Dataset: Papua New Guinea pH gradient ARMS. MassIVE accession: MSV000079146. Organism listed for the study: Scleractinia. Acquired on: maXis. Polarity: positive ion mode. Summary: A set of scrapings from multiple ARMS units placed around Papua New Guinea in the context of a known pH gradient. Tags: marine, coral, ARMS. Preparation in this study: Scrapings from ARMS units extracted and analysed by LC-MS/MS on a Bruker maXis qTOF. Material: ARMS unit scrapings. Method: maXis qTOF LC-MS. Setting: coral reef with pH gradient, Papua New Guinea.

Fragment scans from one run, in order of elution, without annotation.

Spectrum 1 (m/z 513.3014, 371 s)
mz,intensity
513.3028,100
289.1563,7
486.1229,5
123.1151,5
178.0009,5
242.9194,4
324.8784,4
308.0799,4
421.0381,4
221.1196,4
249.1800,4
367.2009,4
285.1498,4
152.9473,4

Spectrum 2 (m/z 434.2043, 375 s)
mz,intensity
434.2057,100
374.1870,50
338.2069,44
375.2009,27
276.1541,13
376.1819,13
161.0969,12
114.9925,11
184.0122,10
194.0149,10
373.2172,10
328.8476,10
375.2616,10
405.1705,10

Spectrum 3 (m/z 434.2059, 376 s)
mz,intensity
434.2057,100
338.2088,57
374.1846,38
339.2119,35
376.1825,25
276.1509,12
377.1898,11
279.0742,10
405.1707,10
258.1456,10
161.1006,9
375.1925,9
194.9392,7
281.0732,7

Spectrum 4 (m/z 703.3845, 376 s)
mz,intensity
703.3848,100
434.2058,21
436.1980,18
158.9645,13
435.2156,12
349.0010,12
429.8482,12
200.9509,11
541.3080,11
412.8705,11
619.1971,11
474.8337,11
508.8053,11
278.2094,10

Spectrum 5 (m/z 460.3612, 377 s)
mz,intensity
458.3817,100
236.1476,93
144.1003,30
313.2123,24
237.1569,19
145.1069,17
405.1907,17
430.2403,16
158.1175,16
393.2258,16
119.0855,15
394.1696,15
236.2536,15
398.3691,14

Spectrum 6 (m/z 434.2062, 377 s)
mz,intensity
434.2067,100
338.2100,50
374.1808,32
375.1799,14
200.9625,13
336.1571,12
188.9207,12
340.9396,11
349.1763,11
377.2351,11
328.3864,11
245.2367,11
299.1376,11
356.2168,11

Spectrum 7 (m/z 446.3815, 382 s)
mz,intensity
446.3825,100
144.1057,9
105.0697,5
133.1033,5
100.1110,5
357.1891,5
213.0726,4
137.1309,4
130.0533,4
333.1113,4
158.1042,4
389.2479,4
245.2288,4
232.9268,4

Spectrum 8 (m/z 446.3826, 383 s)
mz,intensity
446.3825,100
236.1531,11
209.1206,6
281.2291,6
305.1457,6
354.0903,6
353.1883,5
337.1347,5
323.0265,5
107.9621,5
289.0346,5
427.3055,5
144.0993,5
188.1085,5

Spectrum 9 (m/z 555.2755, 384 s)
mz,intensity
555.2782,100
337.1620,90
341.1586,53
441.2099,44
437.2135,44
223.0920,35
338.1660,33
237.1089,32
241.1023,27
239.2375,27
313.2729,21
342.1609,20
323.1508,16
442.2050,14

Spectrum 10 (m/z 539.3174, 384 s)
mz,intensity
539.3189,100
295.1060,7
333.2108,7
213.1578,6
297.2502,6
135.0026,6
171.1096,6
281.2249,6
448.8612,6
452.2365,6
145.1005,6
414.9879,6
149.1342,6
185.1343,6

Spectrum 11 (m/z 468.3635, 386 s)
mz,intensity
381.2974,100
382.3002,32
365.3036,26
383.2936,10
366.3010,9
287.0051,6
271.0656,6
381.2303,5
236.1435,5
214.8729,5
313.1066,5
299.1206,4
173.0809,4
365.3504,4

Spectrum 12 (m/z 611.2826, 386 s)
mz,intensity
611.2856,100
538.2546,11
567.2964,10
565.2747,8
568.3020,8
539.2625,7
565.2816,6
347.2142,6
594.2607,6
537.2466,6
473.1959,4
569.2991,4
337.1097,4
550.8187,4

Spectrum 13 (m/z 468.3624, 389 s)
mz,intensity
381.2958,100
382.3067,28
394.3465,15
365.2989,13
384.2664,13
212.9657,13
365.3533,13
241.1558,12
365.2316,12
159.0369,12
210.9837,11
248.9115,11
262.9208,11
371.2237,11

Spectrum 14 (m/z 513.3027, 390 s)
mz,intensity
513.2997,100
337.2694,94
338.2751,27
137.0984,25
238.9031,23
110.1065,20
456.7622,20
428.1234,20
203.0482,19
163.1540,19
339.1064,18
259.0795,17
340.3242,17
372.9352,17

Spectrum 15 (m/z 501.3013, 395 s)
mz,intensity
236.1479,100
501.3000,83
325.2711,66
237.1491,19
326.2755,18
199.0255,18
482.3840,16
322.7514,9
144.1002,8
325.3391,7
200.1213,7
266.1466,7
174.0772,6
212.9777,6

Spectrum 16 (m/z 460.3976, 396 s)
mz,intensity
460.3983,100
391.1445,8
144.1036,7
353.1998,7
169.1031,7
399.1676,7
442.2363,7
361.2721,7
191.0270,6
311.2708,6
105.0681,6
274.9226,6
350.3219,6
197.0455,6

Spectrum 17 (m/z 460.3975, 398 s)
mz,intensity
460.3990,100
100.1123,34
232.9251,26
121.0987,24
222.1305,22
296.9419,21
144.1004,19
133.0972,19
214.9226,19
322.3158,18
389.1716,18
256.9070,18
376.1570,17
402.0722,17

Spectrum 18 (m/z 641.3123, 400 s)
mz,intensity
641.3102,100
423.2130,36
427.1824,30
427.1882,25
639.4039,25
341.1599,24
199.1158,22
220.9367,22
323.1454,22
527.2685,21
163.1497,21
321.2626,19
523.2582,18
142.9368,18

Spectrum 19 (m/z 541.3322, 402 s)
mz,intensity
541.3384,100
435.1470,14
155.0918,13
233.1867,13
237.1114,13
294.1776,13
485.0240,12
225.8899,12
539.3152,12
411.2191,11
481.3797,11
221.0287,11
264.1382,11
384.1589,11

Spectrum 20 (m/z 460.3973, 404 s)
mz,intensity
460.3992,100
144.1019,6
285.1750,3
95.0881,3
395.2330,3
145.1004,3
399.2268,3
457.7334,3
283.2943,3
143.0007,3
265.9483,3
363.1580,3
288.9262,2
205.1192,2

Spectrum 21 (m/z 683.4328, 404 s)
mz,intensity
683.4325,100
373.2304,31
226.9551,26
392.8857,22
160.9628,19
417.3056,16
475.2145,16
575.2023,16
493.1898,16
519.1705,16
658.9581,16
225.1090,15
322.8475,15
357.9090,15

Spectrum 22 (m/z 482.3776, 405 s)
mz,intensity
395.3123,100
379.3155,51
396.3164,43
397.3124,20
173.0749,9
401.2614,9
140.9613,9
281.1811,9
97.0662,8
408.3609,8
158.9692,8
330.8749,8
337.1090,8
230.9271,8

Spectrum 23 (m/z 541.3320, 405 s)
mz,intensity
541.3325,100
379.2758,2
200.9464,2
162.9155,2
185.0474,2
293.9068,2
288.1216,2
480.3172,2
279.1499,2
293.0817,2
404.4850,2
152.0722,2
527.2899,2
268.1957,2

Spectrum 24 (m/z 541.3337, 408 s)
mz,intensity
541.3337,100
378.6691,12
163.0705,11
391.2187,11
201.9448,10
104.1073,10
135.0071,10
251.1175,10
327.1710,10
386.9906,10
310.1232,10
241.1050,9
437.2693,9
119.9469,9

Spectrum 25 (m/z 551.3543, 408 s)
mz,intensity
551.3521,100
249.1816,11
505.2103,10
379.2763,9
301.9312,9
261.9615,8
417.0983,8
423.2219,8
429.3152,8
257.9632,7
533.3787,7
397.2370,7
473.3464,7
209.0831,7

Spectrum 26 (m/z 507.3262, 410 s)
mz,intensity
507.3240,100
463.3018,16
288.9169,11
128.0143,11
381.1783,11
220.9327,11
226.9547,11
295.1906,10
372.1709,9
382.1931,9
249.1404,9
322.6682,9
270.3081,9
441.2143,9

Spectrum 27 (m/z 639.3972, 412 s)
mz,intensity
639.3981,100
621.3891,9
485.2948,6
547.3370,6
486.3086,5
622.3916,4
393.2469,3
485.3370,3
548.3411,3
467.3040,3
177.0909,2
483.2997,2
391.2532,2
211.1655,2

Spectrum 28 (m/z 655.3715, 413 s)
mz,intensity
437.2168,100
337.1603,88
441.2052,81
537.2604,59
438.2178,58
323.1482,54
341.1531,52
538.2743,45
223.0982,40
460.8604,38
551.3508,37
241.1207,36
338.1752,35
342.1682,35

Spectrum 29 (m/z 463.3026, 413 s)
mz,intensity
463.3012,100
133.0878,14
445.2842,12
461.3933,12
172.9735,11
330.8789,11
285.1870,11
199.1295,11
290.0880,10
339.0928,10
397.1978,10
269.1355,10
330.2239,10
403.2816,9

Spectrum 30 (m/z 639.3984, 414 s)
mz,intensity
639.4014,100
621.3898,12
485.2992,12
622.3950,9
603.3748,4
487.3122,4
467.2846,4
547.3348,3
530.3395,3
249.1530,3
410.2505,3
365.2252,3
502.8570,3
366.2262,3

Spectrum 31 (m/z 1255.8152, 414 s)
mz,intensity
639.4033,100
640.4052,41
641.4050,20
90.9748,7
639.5032,6
226.9569,6
639.6488,6
1009.6579,6
592.4335,5
660.3760,5
294.9458,5
640.5973,5
868.1255,5
1000.8804,4

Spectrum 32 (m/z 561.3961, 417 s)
mz,intensity
561.3951,100
220.9339,27
489.2539,17
414.2878,16
451.2858,16
220.0798,15
479.2927,15
559.3805,15
135.0515,14
288.9238,14
351.2621,13
391.1808,13
401.2190,13
442.0407,12

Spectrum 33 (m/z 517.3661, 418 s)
mz,intensity
517.3683,100
515.3235,29
339.2843,23
496.3891,20
236.1523,18
323.1777,17
514.4085,14
514.2706,13
101.0258,13
515.4033,13
358.1362,12
330.7203,11
199.0170,11
369.0617,11

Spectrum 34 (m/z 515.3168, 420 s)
mz,intensity
515.3182,100
339.2854,45
236.1465,26
455.3305,15
192.9487,15
175.9489,14
286.8964,14
341.2947,14
497.4025,14
237.1513,13
313.1410,13
251.0672,12
340.3100,12
158.9666,11

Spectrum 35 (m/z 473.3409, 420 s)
mz,intensity
473.3454,100
234.9638,8
351.1897,8
123.0774,8
203.1456,8
340.9565,7
236.9265,7
281.1976,7
131.0314,7
205.1561,6
331.0666,6
443.4961,6
443.8651,6
113.0922,5

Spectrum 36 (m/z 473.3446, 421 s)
mz,intensity
473.3459,100
471.3535,11
396.0713,10
324.1573,10
339.1544,10
261.1147,9
471.2655,9
159.0745,9
443.8817,9
406.1756,9
471.3044,9
131.0337,9
226.9549,8
333.2500,8

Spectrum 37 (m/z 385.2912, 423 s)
mz,intensity
385.2909,100
233.0760,18
205.0790,16
255.9880,14
313.1760,12
365.1361,11
188.9170,11
232.9272,11
288.1245,10
188.1436,10
326.1561,10
341.1952,10
320.1599,9
213.2444,8

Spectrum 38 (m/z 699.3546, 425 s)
mz,intensity
699.3617,100
226.9507,14
147.0562,9
351.8919,9
618.9641,9
564.1779,9
207.1454,9
298.1362,8
90.9727,8
697.3232,8
541.8264,7
356.9200,7
693.9532,7
426.1876,7

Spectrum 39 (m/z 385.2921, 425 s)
mz,intensity
385.2898,100
336.0761,25
152.0332,21
95.0843,18
163.0758,15
129.0979,15
284.0824,15
337.1570,15
357.0140,13
227.1564,13
237.1016,13
282.2338,13
265.1703,11
281.1882,11

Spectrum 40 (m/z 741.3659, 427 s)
mz,intensity
741.3631,100
427.1969,23
189.0410,23
323.1348,20
424.2144,20
158.9647,20
275.9405,20
330.9050,19
339.1852,19
623.2944,19
237.1113,19
472.9195,17
590.7637,17
423.1960,17

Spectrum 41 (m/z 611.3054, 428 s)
mz,intensity
611.3084,100
200.9556,6
321.8873,5
358.1399,4
608.3849,4
409.1952,4
361.3825,4
414.0244,4
514.8800,4
336.9420,4
279.1998,4
535.2505,4
303.2374,4
401.2268,3

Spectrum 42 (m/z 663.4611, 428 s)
mz,intensity
663.4623,100
317.0141,15
320.1971,14
325.9492,14
330.9194,13
385.2164,13
362.8861,13
363.2084,13
603.3441,13
279.1932,12
326.8481,12
533.3506,12
526.3871,12
310.9379,11

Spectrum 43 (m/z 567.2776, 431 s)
mz,intensity
567.2786,100
237.1499,4
565.3538,4
226.9506,4
388.2831,4
240.1445,3
233.0881,3
513.2620,3
194.0864,3
293.1460,3
389.3034,3
565.4105,3
145.0929,3
173.1012,3

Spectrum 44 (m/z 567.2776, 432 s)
mz,intensity
567.2816,100
226.9509,8
527.2886,7
129.0414,6
509.3441,6
545.3314,6
293.1674,6
483.3369,5
529.3450,5
394.8455,5
521.8528,5
565.3510,4
360.8979,4
487.3575,4

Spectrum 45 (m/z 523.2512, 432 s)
mz,intensity
523.2551,100
323.1414,8
462.0407,7
325.1695,6
267.1185,6
465.3235,6
193.0791,5
521.2938,5
438.3112,5
495.0545,5
221.1229,5
322.1813,5
449.1693,5
295.1780,5

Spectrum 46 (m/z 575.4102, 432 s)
mz,intensity
575.4156,100
137.1315,11
236.9240,11
155.0939,10
392.8667,10
293.2015,9
220.9394,9
399.2156,8
146.9790,8
394.1616,8
373.2019,8
164.9212,8
226.9526,8
284.9117,8

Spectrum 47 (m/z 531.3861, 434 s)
mz,intensity
531.3884,100
514.4703,10
135.0541,9
529.3743,9
222.1370,9
194.9457,8
226.9594,8
198.0954,8
332.8853,7
222.1044,7
393.2114,7
394.2026,7
100.0761,6
158.9651,6

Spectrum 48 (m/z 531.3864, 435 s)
mz,intensity
531.3878,100
262.9221,8
455.0948,5
325.8920,4
216.9936,4
350.9153,4
436.0732,4
391.2715,4
278.1801,4
365.2674,4
439.1208,4
194.9368,4
220.9251,4
482.3714,4

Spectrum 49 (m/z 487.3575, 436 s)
mz,intensity
487.3593,100
447.2915,31
466.3069,15
359.1536,14
153.1298,11
285.1370,10
440.7733,10
161.0264,10
209.0865,10
421.1249,9
237.1816,9
465.3109,8
162.9413,8
220.9012,8

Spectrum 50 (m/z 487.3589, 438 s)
mz,intensity
487.3620,100
447.2818,14
321.2232,12
367.1924,12
285.0630,11
485.2686,10
361.1817,10
412.1511,10
229.1557,10
315.8066,9
465.3160,9
197.1211,9
216.9258,9
305.1775,9

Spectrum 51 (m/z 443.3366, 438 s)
mz,intensity
443.3359,100
137.1293,9
135.0814,8
161.0996,7
205.1567,7
109.0674,7
173.1307,7
165.0874,7
426.2742,7
156.1492,7
221.9346,7
309.2484,7
379.8948,7
301.2130,7

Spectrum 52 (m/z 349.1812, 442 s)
mz,intensity
309.1926,100
158.0551,90
279.0967,84
133.1041,83
263.1845,79
295.1613,78
205.1283,67
235.9358,60

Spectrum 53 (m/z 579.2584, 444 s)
mz,intensity
535.2688,100
536.2717,52
537.2728,21
310.9279,15
304.9175,14
313.2625,14
366.8860,14
492.7825,14
513.2022,13
577.2914,13
536.7857,12
158.9675,12
477.8278,12
467.3275,12

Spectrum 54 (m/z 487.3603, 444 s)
mz,intensity
487.3639,100
485.2893,18
351.0349,18
189.0988,18
284.9192,16
245.0718,16
317.1421,16
135.0031,15
200.9571,15
485.2390,15
148.9938,14
432.8420,14
409.8684,14
158.9624,13

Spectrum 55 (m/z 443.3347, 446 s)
mz,intensity
443.3337,100
94.0719,12
220.9597,11
441.2171,11
157.0927,11
217.1833,10
179.1072,9
187.0018,9
382.3222,9
221.1579,9
440.9851,9
211.1399,9
189.1745,9
214.9103,8

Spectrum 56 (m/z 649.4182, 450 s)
mz,intensity
347.1967,100
348.1993,37
323.1980,27
319.1580,18
335.2599,15
337.2343,15
347.2709,15
568.7925,14
324.1894,14
348.2544,13
333.1591,13
379.2321,13
345.1490,12
609.2148,11

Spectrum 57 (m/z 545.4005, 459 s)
mz,intensity
545.3967,100
543.3881,23
137.1313,22
363.7234,22
145.1052,20
393.1974,20
368.3573,18
526.7692,18
193.9204,18
485.2325,18
142.9341,17
277.9168,17
543.3563,17
480.8235,16

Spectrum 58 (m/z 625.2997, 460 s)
mz,intensity
625.3021,100
200.9496,25
552.2747,23
534.2558,21
566.2751,20
121.0636,19
353.9073,19
479.2502,18
505.2337,18
553.2682,18
288.9202,17
296.1157,17
287.1433,17
486.9886,17

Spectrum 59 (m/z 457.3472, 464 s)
mz,intensity
457.3452,100
331.2141,11
121.1008,10
350.2252,10
415.2598,8
189.0763,8
295.1773,7
455.3188,6
234.0927,6
344.1214,6
454.4911,6
184.0663,6
257.0630,6
394.3117,6

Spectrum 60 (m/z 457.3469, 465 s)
mz,intensity
457.3470,100
281.2286,65
295.2113,60
455.2260,56
432.1748,52
353.1479,50
433.2057,49
314.2060,46
187.0513,45
176.9938,41
431.1328,39
299.1925,38
307.1836,38
247.1319,38

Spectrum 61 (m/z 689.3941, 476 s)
mz,intensity
681.4159,100
682.4114,60
159.9675,25
210.0086,23
562.3934,23
683.4172,21
352.9013,20
681.3320,20
325.2198,20
525.1596,20
645.3901,20
409.1832,19
158.9622,18
647.3331,18

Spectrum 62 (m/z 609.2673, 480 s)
mz,intensity
609.2693,100
591.2598,33
592.2639,15
531.2429,11
200.9513,9
560.2317,8
532.2347,8
593.2574,7
559.2408,6
513.2227,6
577.2494,6
504.2471,5
561.2457,5
447.9043,5

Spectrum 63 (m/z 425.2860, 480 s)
mz,intensity
425.2895,100
189.0214,29
195.0947,17
423.2137,16
407.2641,15
107.0871,15
220.9366,14
161.1044,14
178.0966,13
231.0967,13
127.1155,11
329.1650,10
362.9611,10
331.1685,9

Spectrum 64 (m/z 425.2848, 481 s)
mz,intensity
425.2830,100
208.9303,20
137.1311,18
253.1049,18
173.1275,17
121.0632,17
192.1339,15
123.0884,15
183.1192,14
301.1498,14
263.9039,13
177.0858,12
213.1602,11
221.9457,11

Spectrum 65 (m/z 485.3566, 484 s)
mz,intensity
485.3588,100
139.0352,20
477.2000,13
397.2859,13
187.1464,12
137.1385,10
224.9153,10
345.2779,10
408.2288,10
439.2198,10
417.1558,10
247.1222,10
261.1443,10
151.0728,9

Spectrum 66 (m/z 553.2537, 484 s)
mz,intensity
553.2573,100
485.3569,39
349.3132,25
237.1108,22
236.9025,19
478.1700,16
341.2329,15
475.2282,15
400.9033,15
503.3295,15
486.3780,14
518.3487,14
133.0993,14
278.9186,13

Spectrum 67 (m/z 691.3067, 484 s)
mz,intensity
691.3094,100
336.9414,22
326.3009,17
96.8978,14
200.9480,14
387.2810,14
365.2551,13
415.8804,13
643.1914,13
390.2044,13
485.2901,13
313.2156,12
371.1630,12
362.9234,12

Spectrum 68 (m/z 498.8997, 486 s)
mz,intensity
226.9509,100
280.1944,17
158.9616,16
174.0745,16
496.3304,15
217.9321,15
362.9359,15
294.9334,14
363.0104,14
363.2265,14
331.2264,13
254.2402,13
360.2664,13
273.0381,12

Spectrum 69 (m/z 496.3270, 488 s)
mz,intensity
226.9516,100
158.9650,70
496.3242,56
422.7832,19
493.3409,19
427.2390,17
294.9447,16
287.1087,16
494.5768,15
345.2067,14
191.9271,14
362.9035,14
359.2239,13
288.9157,11

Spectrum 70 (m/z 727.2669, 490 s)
mz,intensity
659.2814,100
660.2944,35
661.2778,19
440.9002,15
659.8011,14
335.2587,13
151.0358,12
453.2859,12
322.8760,12
660.7932,12
662.3187,11
390.8919,11
506.8352,10
660.3584,10

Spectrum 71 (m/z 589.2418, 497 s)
mz,intensity
589.2441,100
587.2217,18
295.1974,17
545.2574,15
313.2029,11
529.2203,10
487.2431,10
547.2571,9
158.9678,9
485.2419,9
546.2581,9
442.2072,8
502.2607,8
309.2236,8

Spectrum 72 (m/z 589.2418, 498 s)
mz,intensity
589.2443,100
587.2304,50
545.2567,17
513.2234,11
530.2206,9
331.2148,9
313.2078,8
483.2104,7
511.2153,6
543.2361,6
220.9305,5
262.9291,5
501.2353,5
226.9585,4

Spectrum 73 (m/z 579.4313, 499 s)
mz,intensity
301.2123,100
302.2187,18
239.1501,13
304.1039,12
300.1775,12
200.9439,11
226.9544,11
301.3164,11
185.1343,10
302.2465,10
579.4257,10
369.1987,9
577.3962,9
577.4344,9

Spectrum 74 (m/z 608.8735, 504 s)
mz,intensity
327.2271,100
200.9527,61
328.2310,32
336.9276,28
550.2354,15
226.9438,14
329.2435,14
301.2090,14
336.1861,14
378.9152,13
477.3311,13
337.0077,13
283.1075,12
344.2068,11

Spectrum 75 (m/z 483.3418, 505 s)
mz,intensity
483.3466,100
309.1420,17
149.1313,14
287.1185,14
371.2230,12
274.1204,11
251.1233,10
414.2530,10
339.2127,10
467.3631,10
481.2632,10
158.9613,9
328.2403,9
272.1600,9

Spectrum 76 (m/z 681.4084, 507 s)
mz,intensity
681.4066,100
527.3184,26
622.4384,11
624.3912,10
158.9590,10
420.1152,9
251.1330,9
270.9882,9
298.9125,9
261.1211,9
374.8675,9
433.2413,9
261.1533,9
366.2212,8

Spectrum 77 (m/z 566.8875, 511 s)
mz,intensity
226.9502,100
158.9651,37
227.9606,11
409.1495,11
129.8676,9
329.2369,9
366.1375,9
298.9197,9
482.2907,8
468.8538,8
489.2692,7
507.2969,7
292.8977,7
385.0433,7

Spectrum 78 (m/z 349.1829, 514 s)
mz,intensity
349.1828,100
113.0268,18
328.2559,18
236.2045,16
199.1464,12
261.1346,8
303.1744,8
166.1040,7

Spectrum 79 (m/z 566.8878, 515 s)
mz,intensity
226.9518,100
158.9639,40
227.9561,30
456.3010,14
145.1056,12
137.1410,12
239.9637,12
322.3516,11
385.2242,11
293.1303,11
505.3773,11
236.1315,10
220.9338,10
228.9539,10

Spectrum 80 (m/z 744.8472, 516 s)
mz,intensity
385.2332,100
540.8938,49
362.9277,25
472.8975,25
404.9151,21
608.8905,15
226.9540,15
607.4623,15
336.9332,14
469.9074,14
382.2962,13
381.3084,12
517.2354,12
430.8972,12

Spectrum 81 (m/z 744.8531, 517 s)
mz,intensity
385.2287,100
336.9241,50
404.9144,44
226.9533,33
200.9514,28
600.8355,19
338.9780,18
379.9124,17
407.9820,16
265.9541,16
386.2347,16
472.8975,15
430.9074,15
243.9404,15

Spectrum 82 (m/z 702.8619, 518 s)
mz,intensity
226.9500,100
362.9231,38
430.9167,23
222.0822,17
437.1815,17
227.9514,17
158.9590,16
304.9102,16
191.1311,14
385.2343,14
660.2302,14
361.2599,14
409.8862,14
106.9490,13

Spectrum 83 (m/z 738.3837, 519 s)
mz,intensity
738.3945,100
358.2250,24
635.3906,24
226.9542,22
685.4219,22
684.4368,22
362.9289,22
636.3878,21
717.4717,19
672.9249,18
652.4074,17
111.0825,16
141.0610,16
654.4088,15

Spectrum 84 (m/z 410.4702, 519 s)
mz,intensity
410.4719,100
186.2235,11
343.2218,11
242.2884,10
104.0711,9
163.1473,8
158.0027,8
260.9583,7
293.1339,7
408.3624,6
351.1539,6
307.1210,5
254.0854,4
354.1138,3

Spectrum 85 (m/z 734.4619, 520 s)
mz,intensity
684.4316,100
652.4095,56
685.4240,48
260.1393,43
635.3953,43
634.3914,37
123.0778,31
224.1073,27
522.3336,27
256.9579,26
340.2072,25
524.3491,24
358.2248,22
653.4100,22

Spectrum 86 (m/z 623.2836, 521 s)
mz,intensity
623.2855,100
605.2733,90
545.2548,49
606.2827,43
336.9281,31
564.2874,22
607.2838,21
216.9141,21
546.2559,19
608.2780,19
535.2757,19
158.9646,18
573.2405,18
591.2567,15

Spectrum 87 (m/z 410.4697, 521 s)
mz,intensity
410.4705,100
242.2864,16
335.4163,9
106.9514,8
111.0803,8
191.0657,8
204.0606,8
134.9912,7
129.1274,7
200.9481,7
133.0627,6
346.7849,6
213.9549,6
393.8299,6

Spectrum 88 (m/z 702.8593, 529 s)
mz,intensity
226.9512,100
362.9269,45
158.9625,18
495.3204,14
356.9127,13
238.9318,11
430.9035,11
294.9385,10
327.0925,10
352.9233,10
305.1705,9
632.8011,9
635.2617,9
648.7610,9

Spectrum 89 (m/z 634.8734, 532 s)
mz,intensity
226.9524,100
158.9657,34
173.0810,15
159.9598,14
362.8510,14
285.2176,14
200.9566,13
228.9509,13
429.0276,13
437.8781,12
360.8640,11
176.9699,11
501.3627,11
288.9234,11

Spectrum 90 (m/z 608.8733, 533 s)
mz,intensity
200.9529,100
336.9293,37
226.9509,36
158.9627,35
607.2819,23
383.1831,20
423.0418,18
197.9726,17
201.9635,16
375.9402,16
404.9241,16
265.9649,15
485.2284,15
337.0435,15

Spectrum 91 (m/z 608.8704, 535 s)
mz,intensity
607.2860,100
200.9506,26
336.9259,22
226.9501,9
547.2720,8
158.9624,8
268.9366,8
326.1450,7
548.2678,7
606.7429,6
516.2331,6
310.9150,5
265.9601,5
473.9082,5
